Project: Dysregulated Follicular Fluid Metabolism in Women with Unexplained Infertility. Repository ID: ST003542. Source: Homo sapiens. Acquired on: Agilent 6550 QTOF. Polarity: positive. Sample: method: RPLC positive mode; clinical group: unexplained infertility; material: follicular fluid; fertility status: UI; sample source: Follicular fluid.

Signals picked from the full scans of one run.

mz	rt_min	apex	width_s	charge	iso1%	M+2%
183.9108	3.04	3.7e2	34	-	-	-
201.0696	3.09	6.3e3	38	-	-	-
143.1151	3.09	5.1e3	28	-	-	-
275.1061	3.09	2.1e3	31	1	23	-
213.1182	3.09	1.3e3	51	-	-	-
178.0260	3.09	1.1e3	80	-	-	-
330.1114	3.09	8.8e2	66	-	-	-
227.1233	3.09	8.3e2	51	-	-	-
216.1197	3.09	8.1e2	55	-	-	-
192.8418	3.09	7.3e2	148	-	-	-
240.0242	3.09	6.3e2	138	-	-	-
255.0757	3.09	5.7e2	42	-	-	-
157.9707	3.09	5.7e2	12	-	-	-
246.0724	3.09	5.6e2	47	-	-	-
317.2392	3.09	4.7e2	37	-	-	-
281.2428	3.09	4.6e2	13	-	-	-
230.1715	3.09	3.4e2	24	-	-	-
315.2273	3.13	7.4e3	126	-	-	-
154.0842	3.13	1.3e3	81	-	-	-
438.1626	3.13	1.2e3	35	-	-	-
233.1468	3.13	1.1e3	35	-	-	-
178.0642	3.13	1.1e3	31	-	-	-
179.0248	3.13	8.8e2	89	-	-	-
271.2337	3.13	7.7e2	26	-	-	-
211.0568	3.13	6.3e2	45	-	-	-
227.0787	3.13	6.1e2	49	-	-	-
229.0635	3.13	5.7e2	65	-	-	-
114.1256	3.13	5.6e2	37	-	-	-
213.1555	3.13	5.3e2	28	-	-	-
252.8976	3.13	5.1e2	60	-	-	-
249.9776	3.13	4.7e2	69	-	-	-
255.1157	3.13	4.5e2	16	-	-	-
921.9992	3.13	4.1e2	29	-	-	-
213.0147	3.13	4.0e2	33	-	-	-
304.1704	3.13	4.0e2	44	-	-	-
184.0954	3.13	4.0e2	41	-	-	-
226.1031	3.13	4.0e2	29	-	-	-
185.0245	3.13	3.6e2	23	-	-	-
118.1204	3.19	7.2e3	19	-	-	-
176.0333	3.19	1.3e3	167	-	-	-
300.1398	3.19	1.1e3	63	-	-	-
318.1865	3.19	8.7e2	43	-	-	-
174.0735	3.19	6.6e2	13	-	-	-
143.9570	3.19	5.0e2	37	-	-	-
146.0251	3.19	4.9e2	42	-	-	-
157.1300	3.19	4.2e2	31	-	-	-
181.0937	3.25	5.7e3	29	-	-	-
245.0926	3.25	2.4e3	29	-	-	-
138.0889	3.25	2.1e3	45	-	-	-
100.1099	3.25	1.2e3	26	-	-	-
173.1257	3.25	1.2e3	29	-	-	-
193.0821	3.25	1.1e3	82	-	-	-
169.0320	3.25	8.9e2	28	-	-	-
202.0735	3.25	7.8e2	32	-	-	-
216.1565	3.25	6.2e2	13	-	-	-
284.9317	3.25	3.8e2	35	-	-	-
193.0085	3.29	3.4e3	162	-	-	-
105.0352	3.29	2.6e3	56	-	-	-
182.1149	3.29	8.9e2	81	-	-	-
161.0540	3.29	7.8e2	23	-	-	-
156.0079	3.29	7.5e2	68	-	-	-
136.9637	3.29	4.6e2	24	-	-	-
392.9480	3.29	4.5e2	48	-	-	-
262.1602	3.31	5.1e2	29	-	-	-
134.9674	3.34	4.6e3	168	-	-	-
147.0416	3.34	9.7e2	17	-	-	-
253.0083	3.34	5.6e2	22	-	-	-
235.0721	3.34	5.2e2	23	-	-	-
116.0096	3.34	4.5e2	10	-	-	-
184.1665	3.41	1.9e3	23	-	-	-
128.9486	3.41	9.7e2	68	-	-	-
133.9831	3.41	9.3e2	48	-	-	-
128.5737	3.41	5.0e2	35	-	-	-
223.0674	3.41	4.7e2	18	-	-	-
160.1307	3.47	5.7e3	31	1	11	-
123.1146	3.47	4.7e3	70	1	13	-
158.1149	3.47	1.9e3	29	-	-	-
128.1050	3.47	1.5e3	25	-	-	-
157.9709	3.47	5.8e2	43	-	-	-
164.0803	3.47	5.0e2	31	-	-	-
165.0285	3.50	7.8e3	35	1	10	-
110.5395	3.50	1.1e3	38	-	-	-
246.1832	3.50	1.1e3	34	-	-	-
133.9684	3.50	1.1e3	37	-	-	-
187.1048	3.50	9.2e2	31	-	-	-
187.0058	3.50	8.9e2	29	-	-	-
119.5484	3.50	8.0e2	145	-	-	-
150.0879	3.50	7.0e2	21	-	-	-
245.1437	3.50	6.0e2	20	-	-	-
214.0131	3.50	4.1e2	19	-	-	-
195.0033	3.50	3.9e2	44	-	-	-
192.0269	3.53	7.9e2	20	-	-	-
202.9975	3.53	5.4e2	73	-	-	-
243.0809	3.53	4.0e2	25	-	-	-
142.0836	3.60	5.4e3	54	-	-	-
163.0335	3.60	1.5e3	82	-	-	-
452.8743	3.60	7.4e2	123	-	-	-
122.0461	3.60	6.2e2	38	-	-	-
236.1251	3.60	5.3e2	10	-	-	-
131.1596	3.60	4.0e2	18	-	-	-
